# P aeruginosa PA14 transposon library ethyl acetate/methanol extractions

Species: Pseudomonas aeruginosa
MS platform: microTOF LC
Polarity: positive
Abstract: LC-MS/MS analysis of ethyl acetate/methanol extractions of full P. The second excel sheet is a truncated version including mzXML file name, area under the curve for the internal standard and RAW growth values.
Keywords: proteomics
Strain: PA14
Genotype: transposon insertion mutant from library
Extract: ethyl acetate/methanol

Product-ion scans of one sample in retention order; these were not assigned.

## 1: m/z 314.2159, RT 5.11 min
132.044 2
144.048 2
146.061 14
147.065 6
158.060 5
159.069 38
160.075 5
162.057 9
172.074 11
173.080 4
174.053 7
175.064 33
176.073 5
183.060 2
184.077 12
186.068 5
188.072 16
189.080 9
196.078 3
198.093 12
199.096 7
200.072 4
201.090 2
202.091 3
212.105 3
298.215 4
312.227 11
314.215 100

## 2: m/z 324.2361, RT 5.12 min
95.081 4
132.078 4
145.054 4
146.027 4
159.068 24
160.075 7
166.208 4
171.075 5
172.075 42
173.086 8
175.066 3
183.066 9
184.074 22
185.076 5
186.101 5
190.035 7
198.093 33
199.106 4
200.105 14
208.100 4
210.098 4
211.099 5
212.091 5
214.129 4
228.146 3
253.152 4
257.102 4
324.232 100

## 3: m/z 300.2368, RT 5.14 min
145.053 1
158.063 1
159.069 19
160.074 3
168.082 1
172.077 17
173.083 4
184.077 15
185.084 8
186.091 3
187.095 1
198.092 1
199.100 1
214.117 1
228.137 1
298.219 39
300.234 100

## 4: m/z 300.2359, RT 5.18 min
132.078 1
146.062 1
148.040 1
158.069 1
159.069 10
160.076 3
168.082 1
172.076 12
173.080 1
175.063 1
184.076 7
185.087 4
186.090 1
187.107 1
188.076 1
201.108 1
202.040 1
203.011 1
214.120 1
228.136 1
242.154 1
263.126 1
298.218 19
300.234 100

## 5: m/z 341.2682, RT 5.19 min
146.062 17
156.083 12
158.060 31
159.066 100
160.074 26
161.075 24
162.056 22
172.071 33
174.064 22
176.075 11
184.079 37
185.086 15
186.097 19
188.079 12
189.086 11
196.078 40
197.070 15
198.095 19
200.104 18
210.090 29
212.101 12
228.107 11
244.136 21
245.145 15
252.138 16
254.158 15
312.237 10
324.230 41

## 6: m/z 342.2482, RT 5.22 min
130.064 16
145.070 12
156.088 11
158.056 18
159.069 100
160.073 13
162.059 30
172.082 32
173.078 17
175.062 24
184.078 35
186.086 22
187.054 14
188.067 21
198.096 22
199.098 14
212.110 15
228.129 12
230.124 11
238.126 10
240.232 19
242.115 13
244.133 20
252.139 12
266.154 13
312.203 10
324.225 17
340.225 87

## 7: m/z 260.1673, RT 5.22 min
143.081 4
146.062 27
147.067 15
162.052 6
174.056 4
175.063 37
176.071 8
186.059 12
189.082 4
200.070 6
202.085 4
258.151 4
260.169 100

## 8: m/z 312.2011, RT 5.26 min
92.054 9
146.063 30
147.058 16
159.071 15
167.006 13
174.055 36
175.064 100
176.068 13
183.066 12
184.076 11
185.078 17
186.055 26
188.072 76
194.022 12
199.059 13
208.073 11
209.088 31
212.073 13
221.106 15
227.098 26
228.107 9
240.101 10
241.100 12
245.107 19
261.145 10
269.209 12
273.103 14
312.202 71

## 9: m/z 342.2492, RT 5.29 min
87.067 7
129.049 9
133.054 7
158.058 7
159.068 15
160.076 8
162.056 9
172.079 28
173.077 6
174.061 8
175.061 15
175.911 8
176.075 8
180.043 8
183.071 6
184.075 15
186.091 17
188.070 9
193.198 6
196.061 11
200.107 7
212.108 12
225.114 8
240.141 8
252.170 6
254.154 7
340.232 32
342.245 100

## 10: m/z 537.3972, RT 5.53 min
109.105 9
111.118 7
135.113 8
139.144 7
153.124 15
154.135 16
181.163 15
198.101 8
199.170 7
200.178 7
211.128 9
225.152 8
289.208 12
331.179 8
369.219 5
370.218 7
427.343 10
537.394 100

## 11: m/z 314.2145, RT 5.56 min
81.072 8
144.089 5
146.062 38
147.073 12
157.093 8
159.000 5
160.082 8
172.077 6
174.056 12
175.062 33
176.068 7
186.059 22
187.068 8
188.074 15
189.078 6
202.089 8
214.079 9
226.091 5
227.079 6
230.114 7
244.088 5
270.194 9
311.360 5
312.193 6
314.217 100

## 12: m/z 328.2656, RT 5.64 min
98.979 4
115.001 4
146.031 2
157.973 3
158.093 3
159.071 20
160.062 3
169.088 3
172.075 28
173.085 2
175.075 4
184.074 24
185.083 17
186.090 11
195.089 3
198.094 8
199.090 3
203.092 3
209.085 3
232.090 3
245.114 4
254.157 4
263.126 3
281.135 4
326.250 51
328.262 100

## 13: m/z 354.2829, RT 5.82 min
127.080 24
159.070 55
172.076 100
173.085 35
174.089 18
184.076 34
184.154 26
186.101 25
187.096 31
198.086 25
203.029 17
212.110 20
213.012 24
228.127 27
257.174 35
284.200 17
309.215 28
330.993 17
352.259 84

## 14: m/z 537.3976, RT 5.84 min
79.059 9
83.081 9
85.103 9
97.064 10
101.064 6
111.085 13
121.102 10
129.099 12
135.118 22
136.123 21
139.109 10
140.120 12
143.111 10
153.128 65
154.135 18
163.149 55
164.154 37
171.137 21
172.141 27
181.160 42
182.165 21
199.171 26
200.175 19
270.109 7
340.319 13
497.508 7
498.262 7
537.393 100

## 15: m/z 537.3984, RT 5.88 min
97.067 7
123.123 5
139.113 5
153.128 6
154.135 5
159.168 6
163.160 5
164.152 5
181.169 5
182.161 6
183.169 5
197.070 6
199.169 5
200.182 5
245.144 5
272.208 4
277.173 6
278.182 9
279.289 7
283.265 6
286.169 8
312.259 8
327.107 6
329.082 4
338.959 5
355.395 6
369.203 10
537.395 100

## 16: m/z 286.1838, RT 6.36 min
130.064 4
142.076 4
146.058 16
147.060 4
159.068 5
162.060 9
170.096 6
172.077 12
174.056 14
175.064 78
176.073 10
185.975 4
186.058 49
186.149 6
187.059 16
188.072 20
189.082 5
198.091 8
200.070 8
202.092 7
214.088 9
216.101 5
217.149 8
228.097 5
258.177 13
272.217 6
273.208 4
286.185 100

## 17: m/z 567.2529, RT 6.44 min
85.068 9
97.105 12
109.098 9
135.091 10
137.106 8
149.135 9
150.133 11
151.150 9
167.146 10
181.173 9
182.157 9
203.174 14
208.045 9
211.084 10
247.234 8
265.252 9
266.257 13
283.265 9
285.178 9
293.286 10
294.066 100
295.057 14
368.350 22
369.359 19
399.177 10
474.424 10
529.500 14
567.250 27

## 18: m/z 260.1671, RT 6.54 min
133.054 5
146.061 13
147.072 13
159.064 4
172.077 6
175.065 34
176.063 8
186.058 5
189.082 5
194.075 4
258.152 8
260.170 100

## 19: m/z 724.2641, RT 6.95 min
159.120 3
188.032 3
223.053 3
227.174 3
241.192 4
333.042 4
335.040 3
359.051 8
399.082 6
415.108 10
417.108 4
433.125 5
549.198 4
611.153 4
627.175 6
628.184 5
629.276 4
667.197 14
668.216 4
669.197 7
683.233 100
684.235 30
685.231 32
685.445 6
686.219 12
686.430 4
721.364 6
722.356 4

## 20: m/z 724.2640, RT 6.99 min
254.066 3
260.166 7
271.085 3
272.198 4
279.105 3
359.049 6
372.982 5
403.114 4
415.112 5
415.268 5
416.118 4
417.114 3
439.203 4
549.209 5
581.996 4
627.207 5
628.991 4
667.209 16
668.200 3
669.196 5
683.230 100
684.231 32
685.233 49
685.440 4
686.228 12
687.224 4
721.353 4
722.344 11

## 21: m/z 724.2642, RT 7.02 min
230.201 2
236.951 2
263.085 2
333.035 4
334.049 3
359.045 14
360.043 3
367.073 2
381.064 2
383.073 4
399.073 4
410.967 2
415.108 7
417.110 4
433.120 6
463.041 3
587.245 3
611.137 2
629.151 3
667.202 13
668.197 3
669.218 6
683.232 100
684.237 28
685.229 31
685.426 7
686.237 6
716.617 3

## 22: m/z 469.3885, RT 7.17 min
85.097 9
116.056 12
172.118 27
182.885 7
190.065 4
199.052 10
215.109 5
221.921 5
260.163 6
286.041 5
323.268 5
390.162 5
466.392 5
469.386 100

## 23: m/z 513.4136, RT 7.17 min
95.081 6
130.159 5
201.072 5
259.232 6
260.167 13
261.165 6
286.180 12
293.297 5
435.151 5
458.307 5
513.411 100

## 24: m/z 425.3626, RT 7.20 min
159.080 8
289.011 7
300.269 8
313.116 8
340.263 7
365.242 5
423.319 11
425.359 100

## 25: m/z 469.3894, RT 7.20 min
116.059 5
172.108 13
189.161 6
213.868 4
232.129 5
271.207 6
465.305 5
465.457 7
466.213 5
466.451 5
469.384 100

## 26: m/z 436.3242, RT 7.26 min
132.166 3
177.172 4
207.209 5
269.031 4
335.237 3
352.229 3
364.219 3
380.259 13
382.258 5
406.288 3
407.268 2
420.295 3
433.331 3
434.313 3
436.319 100

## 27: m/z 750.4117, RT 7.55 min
265.198 3
283.083 3
299.011 2
335.052 3
369.188 3
401.192 3
417.661 4
441.302 5
456.249 2
489.184 2
490.199 2
554.392 3
631.425 2
637.266 2
653.317 4
693.341 14
694.353 12
695.355 5
696.354 5
696.724 3
709.378 100
710.155 2
710.384 37
711.380 46
712.377 13

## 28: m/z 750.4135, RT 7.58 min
217.115 1
227.213 1
235.052 2
265.198 2
287.108 1
323.120 2
431.119 2
441.336 2
449.152 1
521.222 3
523.238 2
615.557 2
629.887 2
631.425 2
632.898 2
653.312 2
654.224 1
693.354 12
694.342 2
695.355 4
696.342 2
709.380 100
710.382 43
711.378 34
712.382 11
729.401 1
747.602 1
750.414 2

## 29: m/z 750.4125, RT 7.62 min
122.100 3
212.138 3
265.187 3
269.083 2
271.105 2
315.059 2
335.098 2
412.130 2
521.223 4
523.208 2
523.499 3
631.422 2
637.322 2
639.262 2
654.680 3
667.241 9
668.235 2
693.344 8
694.354 5
695.349 4
696.068 2
705.480 2
709.382 100
710.383 47
711.200 2
711.378 49
712.382 14
724.605 2

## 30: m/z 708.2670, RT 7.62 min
176.139 4
279.112 6
299.028 9
315.048 6
333.040 8
335.067 7
383.084 14
385.086 6
415.111 7
416.115 5
417.125 5
433.120 15
447.043 4
463.071 7
587.235 4
595.137 8
611.162 4
612.176 4
613.143 6
651.205 28
652.199 10
653.198 12
654.194 7
667.236 100
668.236 41
669.231 78
670.235 16
708.262 4
